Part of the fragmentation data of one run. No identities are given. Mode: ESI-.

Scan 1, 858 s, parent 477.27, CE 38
158.93=9.2
223.00=3.9
277.13=5.6
285.23=8.8
313.19=10.2
341.00=27.1
353.33=3.5
354.63=26.1
357.28=4.2
367.25=3.6
372.97=10.0
375.20=84.4
384.96=22.2
387.20=3.1
400.60=9.7
401.20=20.1
402.40=22.7
403.10=93.8
405.26=9.7
417.09=5.4
430.22=34.0
430.89=100.0
433.18=9.3
443.17=3.3
447.18=3.0
449.06=21.2
456.96=6.7
459.11=13.7
461.23=22.7
477.01=5.5

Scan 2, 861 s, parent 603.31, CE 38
567.26=100.0

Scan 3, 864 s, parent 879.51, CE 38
311.13=100.0
567.29=6.4
841.39=3.2

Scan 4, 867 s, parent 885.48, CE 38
316.94=14.6
511.03=4.3
522.34=3.5
567.31=12.9
569.40=7.3
606.74=7.0
612.71=4.4
681.16=8.7
718.59=3.6
727.61=7.3
735.21=6.6
737.65=3.9
738.96=10.0
751.33=3.3
763.32=8.0
765.27=4.9
820.94=3.6
821.81=4.8
825.06=11.7
825.67=9.1
827.68=4.2
830.90=7.2
839.33=100.0
840.27=7.0
841.30=42.6
845.23=9.9
847.69=4.8
858.04=5.8
864.96=27.3
865.94=6.0
867.32=22.5
868.07=12.2
870.53=4.9
875.78=3.4
876.73=8.5
877.48=4.4

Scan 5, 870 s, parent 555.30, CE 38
509.21=100.0

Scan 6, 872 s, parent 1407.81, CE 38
567.26=9.5
839.32=100.0

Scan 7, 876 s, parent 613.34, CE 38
567.25=100.0

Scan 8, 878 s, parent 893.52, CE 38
325.16=100.0

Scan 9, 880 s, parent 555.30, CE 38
509.24=100.0

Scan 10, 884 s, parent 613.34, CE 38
567.27=100.0

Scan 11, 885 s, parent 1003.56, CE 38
643.31=11.4
661.33=19.7
679.34=18.7
823.35=100.0
824.39=5.4
841.34=61.4
842.39=3.8

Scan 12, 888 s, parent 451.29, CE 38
267.15=6.2
405.19=100.0

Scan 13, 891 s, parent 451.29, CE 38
405.20=100.0

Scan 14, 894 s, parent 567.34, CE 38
243.23=3.6
405.18=100.0

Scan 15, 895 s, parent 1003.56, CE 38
643.28=9.1
661.37=18.1
662.36=3.1
679.31=18.1
680.50=3.7
823.34=100.0
824.36=20.4
841.35=65.7
842.39=13.3

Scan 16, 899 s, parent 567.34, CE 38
243.12=3.1
405.19=100.0

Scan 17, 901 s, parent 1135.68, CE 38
405.21=3.1
567.26=100.0

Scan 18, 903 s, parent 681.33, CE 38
613.09=6.5
635.04=100.0

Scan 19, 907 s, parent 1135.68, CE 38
567.25=100.0

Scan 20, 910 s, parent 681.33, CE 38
613.05=7.9
635.02=100.0
653.24=3.4

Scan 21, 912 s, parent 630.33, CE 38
364.49=6.7
389.45=14.0
401.70=7.0
405.75=9.3
457.35=9.9
459.96=6.9
468.42=9.2
482.31=11.7
483.21=15.2
501.33=9.1
514.38=7.3
516.47=7.1
526.84=8.5
534.15=10.0
542.13=18.8
545.97=14.1
548.42=7.0
549.30=6.7
558.69=9.7
565.85=12.8
567.09=17.5
567.97=14.0
569.09=12.8
569.73=10.3
570.35=25.7
583.02=9.5
584.33=54.2
586.25=91.7
589.79=13.8
594.06=23.2
600.17=11.8
603.19=6.8
609.80=41.9
611.31=19.1
612.34=100.0
613.37=24.2

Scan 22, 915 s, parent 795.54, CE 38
567.26=100.0

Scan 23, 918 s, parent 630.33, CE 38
346.09=11.6
390.19=22.4
421.57=12.2
429.41=11.3
445.97=9.7
470.34=9.8
482.12=11.2
483.29=25.3
486.44=24.1
501.38=11.6
503.59=9.8
506.42=10.4
523.92=13.2
529.15=19.2
547.13=10.8
566.12=13.0
567.54=17.1
568.32=12.3
569.67=27.1
570.59=9.2
572.48=18.6
584.08=54.9
585.23=29.8
586.23=83.8
587.19=13.4
588.64=14.5
590.90=14.4
592.16=9.6
594.24=16.0
600.36=14.8
601.25=14.1
610.15=21.0
611.07=31.2
612.21=100.0
613.33=25.1
614.70=45.3

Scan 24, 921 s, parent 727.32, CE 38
464.21=3.4
483.36=3.1
567.39=28.7
568.37=21.4
569.17=4.5
587.35=3.4
601.37=5.5
613.40=3.6
633.21=21.0
646.97=3.4
654.75=3.8
662.81=5.2
667.21=10.7
671.12=3.1
673.38=5.4
679.33=3.3
680.34=5.0
682.12=100.0
683.27=43.9
684.29=11.5
687.20=6.8
691.37=4.0
692.24=3.0
704.40=3.8
706.28=3.8
706.90=8.9
708.30=46.9
709.32=34.7
710.31=10.0
716.71=3.5

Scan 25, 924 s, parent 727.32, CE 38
425.23=4.0
482.19=4.2
495.39=4.2
512.16=4.3
567.16=35.1
568.22=10.2
569.30=7.3
582.92=5.0
603.22=5.5
606.51=3.6
618.91=3.5
623.31=3.3
633.13=23.3
639.41=3.4
649.21=4.3
653.42=4.9
664.89=3.9
666.88=22.3
667.68=7.3
680.65=16.9
682.11=100.0
683.18=58.4
684.30=9.2
685.29=4.6
687.14=11.9
697.28=4.8
704.15=3.9
706.90=17.4
708.29=46.6
709.31=45.2
710.29=4.8
711.89=4.1

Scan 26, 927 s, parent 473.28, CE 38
205.09=65.3
206.13=8.3
267.05=12.9
401.15=3.2
443.18=13.0
444.20=3.5
457.23=100.0
458.24=47.4
459.21=5.2
473.23=4.1

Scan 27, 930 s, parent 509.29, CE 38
160.94=10.3
179.02=18.4
347.16=100.0
463.35=7.7
488.96=3.6

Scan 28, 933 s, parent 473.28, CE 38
205.10=65.1
206.12=8.1
267.04=15.2
401.16=3.2
443.19=13.6
444.27=3.6
457.21=100.0
458.23=50.0
459.28=5.9
473.30=4.3

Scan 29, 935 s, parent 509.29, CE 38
160.99=8.8
178.99=17.3
347.16=100.0
463.23=8.7
465.24=4.1

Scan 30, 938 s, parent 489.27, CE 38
267.06=5.5
283.05=100.0

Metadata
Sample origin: Homo sapiens
MS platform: Thermo LTQ XL
Treatment: delipidation
Method: reversed phase C18, LC-MS/MS, Thermo LTQ XL
Material: LAT1-4F2hc complex purified from HEK cells
Genotype: wild type
This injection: chromatography: Reversed phase; Thermo Acclaim PepMap 100 C18 (150 x 0.007 mm, 3um, 100A)
Study: LAT1-4F2hc Lipidomics
